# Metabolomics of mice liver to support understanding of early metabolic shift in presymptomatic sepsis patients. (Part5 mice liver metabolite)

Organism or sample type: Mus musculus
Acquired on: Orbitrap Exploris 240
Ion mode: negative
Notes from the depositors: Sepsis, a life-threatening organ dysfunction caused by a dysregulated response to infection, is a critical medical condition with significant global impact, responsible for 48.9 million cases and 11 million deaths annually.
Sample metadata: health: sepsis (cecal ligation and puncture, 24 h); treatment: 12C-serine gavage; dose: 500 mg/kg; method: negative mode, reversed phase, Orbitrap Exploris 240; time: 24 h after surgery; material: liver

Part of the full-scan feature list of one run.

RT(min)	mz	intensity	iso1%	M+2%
9.38	494.192	9.0e4	-	-
9.38	564.197	5.3e4	-	-
9.38	544.818	4.6e4	-	-
9.38	541.824	3.9e4	-	-
9.38	489.825	3.9e4	-	-
9.40	505.172	7.8e4	-	-
9.41	484.163	1.5e5	23	18
9.41	678.796	4.1e4	-	-
9.42	361.166	8.7e4	-	-
9.42	223.899	8.7e4	-	-
9.42	794.084	6.9e4	63	-
9.42	88.933	6.1e4	-	-
9.42	378.157	5.8e4	-	-
9.42	457.298	5.3e4	-	-
9.43	461.159	1.4e5	-	-
9.43	410.162	1.0e5	-	-
9.43	675.078	9.5e4	-	-
9.43	471.115	9.1e4	-	-
9.43	784.056	5.1e4	-	-
9.44	482.166	2.6e5	24	-
9.44	492.195	2.1e5	34	-
9.44	539.102	9.7e4	-	-
9.44	219.951	8.3e4	-	-
9.44	147.947	5.5e4	-	-
9.44	607.089	5.1e4	-	-
9.44	397.138	4.5e4	-	-
9.44	384.874	4.1e4	-	-
9.44	518.143	4.0e4	-	-
9.45	502.224	8.9e4	-	-
9.45	515.201	5.1e4	-	-
9.45	266.896	3.9e4	-	-
9.45	667.062	3.9e4	-	-
9.48	573.332	2.3e5	30	-
9.48	149.004	4.5e4	-	-
9.49	178.904	4.3e4	-	-
9.51	314.848	4.6e4	-	-
9.52	124.891	4.2e4	-	-
9.54	617.358	1.3e5	35	-
9.54	390.872	4.2e4	-	-
9.55	102.934	7.3e4	-	-
9.56	666.060	7.1e4	-	-
9.56	231.871	4.3e4	-	-
9.57	661.384	1.1e5	-	-
9.59	212.921	5.0e4	-	-
9.60	766.695	4.2e4	-	-
9.60	223.951	3.8e4	-	-
9.61	705.410	5.7e4	-	-
9.61	155.897	5.3e4	-	-
9.64	474.781	4.2e4	-	-
9.64	616.767	4.0e4	-	-
9.64	165.844	3.9e4	-	-
9.66	102.934	8.8e4	-	-
9.66	530.792	4.0e4	-	-
9.66	507.876	3.8e4	-	-
9.68	223.901	1.2e5	-	-
9.68	187.889	4.2e4	-	-
9.68	426.829	3.9e4	-	-
9.69	224.909	5.3e4	-	-
9.73	221.842	4.5e4	-	-
9.75	260.917	4.0e4	-	-
9.76	604.792	5.7e4	-	-
9.78	134.895	1.1e5	-	-
9.78	241.914	6.7e4	-	-
9.78	83.931	5.2e4	-	-
9.78	288.936	4.8e4	-	-
9.80	223.901	1.0e5	-	-
9.80	219.951	9.4e4	-	-
9.80	102.933	6.4e4	-	-
9.80	624.707	3.8e4	-	-
9.81	619.767	4.9e4	-	-
9.81	212.921	4.3e4	-	-
9.81	263.866	4.3e4	-	-
9.82	251.938	4.1e4	-	-
9.83	104.929	4.5e4	-	-
9.83	672.780	4.2e4	-	-
9.86	102.934	8.9e4	-	-
9.86	530.791	3.8e4	-	-
9.88	365.884	3.9e4	-	-
9.90	223.901	1.2e5	-	-
9.90	219.951	8.2e4	-	-
9.90	673.742	4.0e4	-	-
9.93	184.890	4.9e4	-	-
9.93	158.939	4.3e4	-	-
9.93	271.874	4.1e4	-	-
9.93	305.870	3.9e4	-	-
9.94	462.878	9.2e4	-	-
9.94	102.933	7.7e4	-	-
9.94	172.894	5.1e4	-	-
9.95	206.855	6.4e4	-	-
9.95	294.880	4.5e4	-	-
9.97	612.331	2.9e5	31	-
9.97	209.919	4.2e4	-	-
9.99	596.010	2.5e5	48	61
9.99	619.016	6.3e4	-	-
10.00	159.887	3.9e4	-	-
10.01	102.934	7.9e4	-	-
10.01	385.163	5.2e4	-	-
10.01	174.926	4.9e4	-	-
10.01	624.754	4.2e4	-	-
10.01	485.130	4.2e4	-	-
10.01	89.941	4.0e4	-	-
10.02	475.175	4.8e4	-	-
10.02	175.942	4.5e4	-	-
10.02	553.118	4.2e4	-	-
10.03	407.187	1.3e5	-	-
10.03	710.261	4.8e4	-	-
10.03	424.177	4.5e4	-	-
10.03	278.890	4.3e4	-	-
10.04	219.951	1.1e5	-	-
10.04	632.318	1.0e5	34	-
10.04	155.897	4.3e4	-	-
10.05	328.098	2.9e5	17	-
10.05	341.076	9.2e4	-	-
10.05	462.878	8.2e4	-	-
10.05	380.069	6.8e4	-	-
10.05	390.098	6.2e4	-	-
10.05	573.788	4.7e4	-	-
10.06	223.902	1.1e5	-	-
10.06	500.278	8.7e4	-	-
10.08	515.823	1.2e5	-	-
10.08	527.808	4.5e4	-	-
10.11	507.876	4.9e4	-	-
10.11	171.947	4.4e4	-	-
10.12	102.934	7.8e4	-	-
10.16	616.768	4.5e4	-	-
10.18	241.914	6.2e4	-	-
10.18	330.899	3.8e4	-	-
10.19	576.863	4.8e4	-	-
10.19	274.859	4.7e4	-	-
10.21	327.906	4.1e4	-	-
10.22	544.819	4.9e4	-	-
10.22	384.874	4.4e4	-	-
10.23	324.908	4.0e4	-	-
10.24	407.187	5.7e4	-	-
10.24	228.898	4.6e4	-	-
10.25	309.857	5.3e4	-	-
10.25	793.691	3.8e4	-	-
10.26	219.951	1.2e5	-	-
10.26	83.931	5.3e4	-	-
10.26	198.932	5.2e4	-	-
10.26	372.900	3.9e4	-	-
10.26	182.902	3.8e4	-	-
10.30	464.164	4.0e4	-	-
10.30	624.706	3.8e4	-	-
10.31	175.962	5.6e4	-	-
10.32	200.859	2.1e5	-	-
10.32	223.901	1.1e5	-	-
10.32	527.808	6.2e4	-	-
10.32	141.936	4.3e4	-	-
10.32	538.802	4.3e4	-	-
10.32	561.865	4.0e4	-	-
10.32	519.778	3.9e4	-	-
10.33	350.858	4.4e4	-	-
10.34	102.934	7.4e4	-	-
10.34	257.919	5.0e4	-	-
10.36	464.803	4.9e4	-	-
10.37	325.907	4.5e4	-	-
10.37	238.858	4.4e4	-	-
10.38	270.971	4.3e4	-	-
10.40	564.331	4.0e4	-	-
10.41	260.917	4.4e4	-	-
10.42	346.864	5.0e4	-	-
10.43	102.933	7.5e4	-	-
10.43	390.872	4.7e4	-	-
10.44	98.939	8.7e4	-	-
10.44	127.942	5.3e4	-	-
10.45	425.258	2.1e5	-	-
10.45	462.878	9.0e4	-	-
10.45	146.884	3.9e4	-	-
10.46	342.854	4.6e4	-	-
10.47	102.934	7.9e4	-	-
10.50	670.780	9.0e4	-	-
10.51	178.904	3.9e4	-	-
10.53	154.974	4.1e4	-	-
10.55	327.831	5.3e4	-	-
10.56	156.895	3.9e4	-	-
10.57	132.923	5.0e4	-	-
10.57	209.919	4.6e4	-	-
10.57	660.710	3.9e4	-	-
10.57	321.872	3.8e4	-	-
10.58	469.284	1.5e5	27	-
10.58	223.901	1.1e5	-	-
10.58	104.929	4.5e4	-	-
10.59	462.878	8.3e4	-	-
10.59	519.778	4.4e4	-	-
10.59	231.871	4.0e4	-	-
10.60	325.906	4.3e4	-	-
10.60	83.931	3.8e4	-	-
10.62	102.934	9.3e4	-	-
10.62	200.859	8.2e4	-	-
10.62	500.785	7.9e4	-	-
10.62	527.807	6.8e4	-	-
10.62	418.846	5.2e4	-	-
10.62	165.844	4.6e4	-	-
10.62	176.949	4.0e4	-	-
10.63	219.951	1.1e5	-	-
10.63	224.909	4.2e4	-	-
10.65	340.203	4.4e4	-	-
10.66	426.103	5.3e4	-	-
10.66	237.959	4.0e4	-	-
10.69	102.933	7.3e4	-	-
10.69	524.775	4.7e4	-	-
10.69	318.798	4.1e4	-	-
10.70	513.310	1.0e5	-	-
10.70	348.839	3.8e4	-	-
10.71	214.880	3.9e4	-	-
10.73	489.825	5.3e4	-	-
10.73	617.768	4.6e4	-	-
10.73	294.880	3.9e4	-	-
10.75	266.896	5.4e4	-	-
10.75	464.803	4.6e4	-	-
10.76	83.931	6.3e4	-	-
10.77	200.859	5.5e4	-	-
10.78	223.902	1.2e5	-	-
10.78	321.211	7.5e4	-	-
10.78	126.874	5.0e4	-	-
10.80	216.870	4.0e4	-	-
10.81	102.934	7.6e4	-	-
10.81	557.336	5.5e4	-	-
10.84	544.818	4.0e4	-	-
10.85	158.939	4.2e4	-	-
10.86	320.834	3.9e4	-	-
10.87	162.934	4.6e4	-	-
10.90	223.901	1.2e5	-	-
10.91	102.933	6.6e4	-	-
10.91	238.858	4.1e4	-	-
10.91	644.850	3.9e4	-	-
10.93	174.926	3.9e4	-	-
10.95	171.947	4.0e4	-	-
10.95	127.942	3.9e4	-	-
10.96	102.934	7.6e4	-	-
10.96	214.926	4.5e4	-	-
10.99	219.951	9.7e4	-	-
10.99	294.880	4.4e4	-	-
11.00	372.901	4.1e4	-	-
11.01	270.971	5.3e4	-	-
11.02	224.909	4.1e4	-	-
11.06	541.823	4.2e4	-	-
11.06	157.863	4.0e4	-	-
11.07	566.346	6.8e4	36	-
11.08	223.951	4.1e4	-	-
11.09	418.846	4.4e4	-	-
11.10	204.018	5.2e4	-	-
11.11	183.856	8.2e4	-	-
11.11	271.874	5.2e4	-	-
11.11	171.947	4.7e4	-	-
11.11	285.853	4.7e4	-	-
11.11	342.854	3.9e4	-	-
11.12	223.901	1.4e5	-	-
11.12	124.891	4.2e4	-	-
11.13	132.923	2.9e5	-	-
11.13	200.859	2.7e5	-	-
11.13	116.929	2.5e5	-	-
11.13	338.874	2.4e5	-	-
11.13	98.939	2.0e5	-	-
11.13	500.784	1.8e5	-	-
11.13	527.808	1.7e5	-	-
11.13	219.951	1.3e5	-	-
11.13	158.939	1.3e5	-	-
11.13	350.858	1.2e5	-	-
11.13	498.784	8.8e4	-	-
11.13	262.858	7.7e4	-	-
11.13	597.790	7.3e4	-	-
11.13	147.947	6.9e4	-	-
11.13	202.929	6.8e4	-	-
11.13	175.962	6.1e4	-	-
11.13	142.929	5.2e4	-	-
11.13	561.865	4.8e4	-	-
11.13	305.870	4.7e4	-	-
11.13	342.825	4.6e4	-	-
11.13	550.799	4.3e4	-	-
11.13	518.832	4.3e4	-	-
11.13	557.871	4.1e4	-	-
11.14	557.814	3.8e4	-	-
11.15	123.902	2.4e5	-	-
11.17	496.790	4.8e4	-	-
11.17	793.690	4.2e4	-	-
11.17	257.920	3.8e4	-	-
11.17	357.922	3.8e4	-	-
11.18	349.867	5.4e4	-	-
11.18	417.849	3.8e4	-	-
11.19	149.004	4.0e4	-	-
11.20	156.895	4.6e4	-	-
11.21	292.883	4.1e4	-	-
11.25	306.908	4.0e4	-	-
11.25	778.711	3.8e4	-	-
11.26	202.929	4.2e4	-	-
11.27	200.859	7.4e4	-	-
11.27	127.942	6.4e4	-	-
11.29	102.934	8.1e4	-	-
11.31	318.798	3.8e4	-	-
11.32	256.867	4.0e4	-	-
11.33	384.874	3.9e4	-	-
11.34	297.925	4.1e4	-	-
11.34	319.890	4.0e4	-	-
11.35	223.901	1.1e5	-	-
11.37	358.841	4.5e4	-	-
11.37	289.895	4.3e4	-	-
11.38	178.904	3.8e4	-	-
11.44	462.878	9.1e4	-	-
11.44	175.962	5.4e4	-	-
11.45	224.909	4.8e4	-	-
11.47	274.960	4.3e4	-	-
11.48	124.891	5.0e4	-	-
11.50	191.932	4.6e4	-	-
11.50	544.819	4.3e4	-	-
11.52	121.923	4.5e4	-	-
11.53	372.901	4.3e4	-	-
11.55	308.864	4.2e4	-	-
11.56	223.901	1.2e5	-	-
11.56	172.894	4.3e4	-	-
11.57	102.934	8.0e4	-	-
11.57	271.228	6.0e4	-	-
11.57	390.873	4.8e4	-	-
11.57	414.851	4.3e4	-	-
11.58	468.816	3.9e4	-	-
11.59	200.859	5.9e4	-	-
11.64	582.881	3.9e4	-	-
11.65	214.880	4.2e4	-	-
11.65	339.233	3.8e4	-	-
11.67	527.808	4.1e4	-	-
11.70	793.691	4.0e4	-	-
11.71	216.870	4.2e4	-	-
11.72	209.919	4.1e4	-	-
11.74	112.988	3.8e4	-	-
11.75	680.057	1.4e5	52	44
11.75	670.029	8.2e4	65	66
11.75	624.755	4.5e4	-	-
11.75	318.798	4.2e4	-	-
11.75	384.874	4.0e4	-	-
11.76	754.740	4.6e4	-	-
11.77	174.926	5.7e4	-	-
11.77	83.931	5.7e4	-	-
11.77	201.867	4.3e4	-	-
11.77	171.947	4.3e4	-	-
11.78	219.951	1.2e5	-	-
11.78	451.808	4.4e4	-	-
11.79	224.909	4.5e4	-	-
11.80	654.806	5.5e4	-	-
11.81	104.929	4.8e4	-	-
11.83	289.895	4.6e4	-	-
11.83	342.854	3.9e4	-	-
11.86	738.767	5.2e4	-	-
11.86	398.887	4.6e4	-	-
11.86	519.778	4.6e4	-	-
11.87	390.872	4.3e4	-	-
11.87	793.689	3.9e4	-	-
11.90	518.831	4.1e4	-	-
11.91	308.864	4.7e4	-	-
11.93	200.859	1.6e5	-	-
11.93	219.951	1.4e5	-	-
11.93	515.823	1.1e5	-	-
11.93	350.858	4.4e4	-	-
11.93	302.874	3.9e4	-	-
11.94	132.923	4.0e4	-	-
11.94	83.931	3.8e4	-	-
11.96	223.902	1.2e5	-	-
11.96	346.863	4.7e4	-	-
11.97	166.994	4.5e4	-	-
11.97	219.845	4.5e4	-	-
11.97	178.904	4.3e4	-	-
11.98	204.974	4.2e4	-	-
12.01	102.934	7.8e4	-	-
12.01	462.878	6.7e4	-	-
12.01	619.767	5.9e4	-	-
12.03	672.780	3.9e4	-	-
12.04	198.932	4.6e4	-	-
12.04	172.894	4.3e4	-	-
12.04	178.961	4.2e4	-	-
12.05	320.834	3.9e4	-	-
12.10	223.902	1.1e5	-	-
12.10	235.827	4.1e4	-	-
12.11	83.931	4.2e4	-	-
12.12	102.934	7.1e4	-	-
12.13	673.742	5.1e4	-	-
12.13	146.884	3.8e4	-	-
12.15	223.901	1.1e5	-	-
12.15	527.808	4.4e4	-	-
12.16	233.890	4.5e4	-	-
12.16	507.876	3.9e4	-	-
12.17	204.018	4.9e4	-	-
12.19	606.038	4.7e4	-	-
12.20	604.792	5.2e4	-	-
12.20	372.901	4.5e4	-	-
12.20	159.887	4.0e4	-	-
12.21	324.835	6.2e4	-	-
12.24	102.934	8.7e4	-	-
12.24	236.920	3.9e4	-	-
12.25	452.923	5.8e4	-	-
12.26	174.926	5.0e4	-	-
12.33	223.901	1.2e5	-	-
12.33	224.909	4.9e4	-	-
12.33	154.974	3.9e4	-	-
12.35	149.004	4.7e4	-	-
12.35	308.864	4.6e4	-	-
12.39	102.933	9.1e4	-	-
12.39	266.896	4.1e4	-	-
12.41	474.192	7.0e4	-	-
12.42	248.922	3.9e4	-	-
12.43	464.164	7.8e4	-	-
